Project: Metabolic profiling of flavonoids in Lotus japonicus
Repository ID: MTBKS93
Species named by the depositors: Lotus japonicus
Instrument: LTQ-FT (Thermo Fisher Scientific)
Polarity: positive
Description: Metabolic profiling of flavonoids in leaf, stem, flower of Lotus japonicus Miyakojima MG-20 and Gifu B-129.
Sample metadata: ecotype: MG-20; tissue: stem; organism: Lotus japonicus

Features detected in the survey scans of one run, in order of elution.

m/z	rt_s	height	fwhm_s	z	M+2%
308.000	263	7.7e3	12	1	-
610.283	267	2.9e4	235	-	-
271.188	272	7.7e3	14	-	-
308.000	273	7.8e3	17	-	-
1125.682	275	1.3e4	162	1	-
376.038	277	1.2e4	32	-	-
235.180	278	1.0e4	9	-	-
309.997	278	7.5e3	23	-	-
378.035	284	1.0e4	13	-	-
333.158	289	1.8e4	8	-	-
570.325	289	9.5e3	23	-	-
271.188	290	9.6e3	15	-	-
265.015	290	8.4e3	8	-	-
257.977	293	1.8e4	11	-	-
675.133	293	1.5e4	24	-	-
813.994	296	1.4e4	13	-	-
296.970	296	1.2e4	17	-	-
241.999	296	8.3e3	6	-	-
280.993	297	2.3e4	21	-	-
483.905	297	1.2e4	15	-	-
564.861	297	9.1e3	15	-	-
553.596	297	7.4e3	16	-	-
369.924	298	1.3e4	16	-	-
672.133	299	3.0e4	24	1	-
676.128	299	2.5e4	16	-	-
588.813	299	1.5e4	11	-	-
385.902	299	1.2e4	18	-	-
613.862	299	1.1e4	14	1	-
265.015	299	1.0e4	10	-	-
570.826	299	8.7e3	16	-	-
398.426	299	7.5e3	12	-	-
812.990	300	3.0e4	18	-	-
499.882	300	2.5e4	14	-	-
474.833	300	1.2e4	11	-	-
629.840	301	1.8e4	11	-	-
458.856	301	1.3e4	13	-	-
515.860	301	1.3e4	16	-	-
572.836	301	1.1e4	15	-	-
455.417	301	1.1e4	5	-	-
702.794	301	1.0e4	16	-	-
273.954	301	7.8e3	21	-	-
241.999	305	1.5e4	16	-	-
317.181	306	1.4e4	21	-	-
265.015	308	2.2e4	13	-	-
635.796	310	8.2e3	9	-	-
257.977	313	1.7e4	6	-	-
820.978	313	1.1e4	16	-	-
676.127	314	1.4e4	15	-	-
813.993	314	9.6e3	13	-	-
816.961	315	8.6e3	12	-	-
235.180	315	7.3e3	10	-	-
672.133	316	1.7e4	16	-	-
296.970	316	1.5e4	14	-	-
273.954	317	9.9e3	11	-	-
234.961	317	7.8e3	22	-	-
257.977	318	2.7e4	5	-	-
333.158	318	2.6e4	20	1	-
817.988	318	1.9e4	17	1	54
743.821	318	7.6e3	6	-	-
812.990	319	2.6e4	18	-	-
482.981	319	2.2e4	37	-	-
369.924	319	1.0e4	8	-	-
426.929	319	9.9e3	15	-	-
818.981	319	3.2e4	17	1	-
613.862	319	1.2e4	12	-	-
694.820	319	7.6e3	6	-	-
458.856	320	1.5e4	13	-	-
255.944	320	1.0e4	14	-	-
572.836	320	9.2e3	14	-	-
398.426	320	8.8e3	9	-	-
499.882	321	3.0e4	13	-	-
815.991	321	1.7e4	18	1	-
588.814	321	1.4e4	15	-	-
474.833	321	1.4e4	15	-	-
369.924	321	1.1e4	7	-	-
483.905	321	1.0e4	14	-	-
621.851	321	9.0e3	6	-	-
507.871	321	8.2e3	10	-	-
718.771	321	7.8e3	7	-	-
455.417	321	7.7e3	9	2	-
239.966	321	7.3e3	17	-	-
280.993	322	2.7e4	18	-	-
629.840	322	2.4e4	10	-	-
515.860	322	1.7e4	14	-	-
385.902	322	1.6e4	14	-	-
564.861	322	1.3e4	14	-	-
702.794	322	8.4e3	14	-	-
556.872	322	7.4e3	11	2	-
265.015	323	1.7e4	12	-	-
759.797	323	8.3e3	9	-	-
362.886	323	7.5e3	7	-	-
463.405	324	1.2e4	10	-	-
241.999	324	1.1e4	5	-	-
287.162	331	7.7e3	6	-	-
426.830	333	8.4e3	7	-	-
1140.654	335	1.0e4	16	-	-
287.162	336	1.4e4	5	-	-
492.731	336	8.9e3	7	-	-
576.692	337	8.5e3	9	-	-
708.582	339	7.4e3	8	-	-
498.676	340	9.1e3	6	-	-
440.717	340	8.5e3	8	-	-
566.663	340	8.0e3	8	-	-
630.567	341	9.8e3	5	-	-
574.606	341	8.4e3	5	-	-
432.686	341	8.4e3	4	-	-
572.609	341	8.3e3	5	-	-
648.539	341	8.0e3	4	-	-
558.632	341	7.5e3	6	-	-
430.689	341	7.4e3	5	-	-
488.647	341	7.4e3	5	-	-
370.733	341	7.4e3	5	-	-
508.705	341	7.3e3	8	-	-
456.692	342	8.3e3	6	-	-
382.759	342	8.2e3	4	-	-
380.762	343	8.2e3	9	-	-
666.599	343	7.8e3	7	-	-
592.666	343	7.7e3	4	-	-
450.746	343	7.6e3	9	-	-
400.819	344	1.0e4	3	-	-
390.790	344	8.0e3	3	-	-
458.778	344	7.6e3	4	-	-
322.803	344	7.4e3	7	-	-
350.892	345	1.1e4	3	-	-
287.162	346	2.0e4	12	-	-
430.995	346	1.0e4	3	-	-
347.034	347	2.5e4	6	-	-
533.017	347	2.1e4	4	-	-
575.002	347	1.8e4	4	-	-
590.976	347	1.8e4	5	-	-
378.982	347	1.7e4	6	-	-
420.966	347	1.7e4	4	-	-
436.940	347	1.6e4	5	-	-
485.095	347	1.5e4	5	-	-
664.908	347	1.0e4	4	-	-
496.896	347	8.6e3	5	-	-
478.925	347	7.9e3	3	-	-
671.078	348	2.3e4	4	-	-
655.105	348	1.9e4	4	-	-
687.052	348	1.3e4	4	-	-
745.011	348	1.1e4	4	-	-
606.950	348	1.1e4	5	-	-
729.037	348	1.1e4	4	-	-
648.934	348	1.0e4	4	-	-
592.973	348	9.8e3	5	-	-
399.144	350	3.0e4	6	-	-
1139.650	350	1.6e4	24	-	-
1123.676	351	2.3e4	6	1	26
249.206	353	7.3e3	7	-	-
557.147	356	9.6e3	9	-	-
373.090	361	1.3e4	4	-	-
601.195	362	8.6e3	7	-	-
373.091	363	2.1e4	5	-	-
726.266	363	1.3e4	5	1	-
504.156	364	1.1e4	7	-	-
666.208	364	8.7e3	7	-	-
581.058	364	7.6e3	4	-	-
503.080	365	9.2e3	6	-	-
527.158	366	2.2e4	7	1	-
543.132	366	2.2e4	8	1	-
396.259	366	1.9e4	7	1	-
395.095	368	1.9e4	13	-	-
282.108	369	1.4e4	7	2	-
439.135	369	1.1e4	5	1	-
282.107	370	1.8e4	6	2	-
455.109	370	1.5e4	8	-	-
735.253	370	1.1e4	8	-	-
609.267	370	9.9e3	40	-	-
282.105	370	9.5e3	7	2	-
976.335	370	9.3e3	8	1	-
325.112	371	2.6e4	4	-	-
666.245	371	1.2e4	7	-	-
389.160	371	9.8e3	5	-	-
491.180	371	9.7e3	11	-	-
689.111	371	7.3e3	6	-	-
520.223	372	2.2e4	6	-	-
417.160	372	1.3e4	6	-	-
855.294	372	9.2e3	6	-	-
611.287	372	7.6e3	17	-	-
434.187	373	3.1e4	7	1	-
726.359	374	1.2e4	9	-	-
522.203	374	8.5e3	9	-	-
325.113	375	3.2e4	5	-	-
721.237	375	8.3e3	19	-	-
360.150	376	2.0e4	12	1	-
562.234	376	9.1e3	8	-	-
317.181	376	9.0e3	4	-	-
249.206	376	7.6e3	11	-	-
452.022	376	7.6e3	9	-	-
309.997	377	8.3e3	5	-	-
365.105	379	1.5e4	13	1	-
381.079	379	1.5e4	21	-	-
707.221	379	8.8e3	10	-	-
301.187	380	2.7e4	7	-	-
705.184	380	2.6e4	7	1	-
488.197	380	9.3e3	7	-	-
812.302	380	8.0e3	5	-	-
684.255	381	2.0e4	8	1	-
814.987	382	2.8e4	11	1	100
818.981	382	1.5e4	12	1	27
